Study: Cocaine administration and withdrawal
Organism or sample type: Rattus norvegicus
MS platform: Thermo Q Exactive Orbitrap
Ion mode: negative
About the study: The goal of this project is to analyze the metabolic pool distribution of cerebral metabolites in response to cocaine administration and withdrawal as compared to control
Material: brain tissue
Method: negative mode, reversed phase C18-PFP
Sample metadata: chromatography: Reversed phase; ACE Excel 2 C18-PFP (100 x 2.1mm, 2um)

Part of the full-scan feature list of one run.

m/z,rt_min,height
632.3,4.66,6.8e3
505.3,4.66,6.5e3
482.4,4.66,5.8e3
299.2,4.66,2.1e4
667.5,4.66,1.2e4
649.3,4.66,9.2e3
338.3,4.66,8.7e3
463.3,4.66,7.2e3
671.3,4.66,7.1e3
650.5,4.66,6.7e3
391.2,4.66,6.2e3
672.3,4.66,5.8e3
416.9,4.67,3.4e4
439.3,4.67,1.7e4
689.3,4.67,1.3e4
522.7,4.67,1.1e4
772.3,4.67,7.6e3
606.6,4.67,6.1e3
431.3,4.67,6.0e3
545.2,4.68,6.5e3
493.3,4.68,5.8e3
457.3,4.68,5.8e3
241.2,4.68,1.5e4
593.3,4.68,7.3e3
364.2,4.71,3.8e4
357.2,4.71,1.5e4
167.0,4.71,1.1e4
448.1,4.71,8.3e3
492.1,4.71,7.0e3
356.7,4.73,1.2e4
315.2,4.73,8.2e3
271.2,4.73,7.9e3
206.9,4.74,6.5e3
395.3,4.75,7.5e3
301.2,4.75,1.3e4
407.2,4.75,6.2e3
401.0,4.76,8.1e3
356.4,4.78,2.4e4
425.2,4.78,1.7e4
303.2,4.78,7.3e3
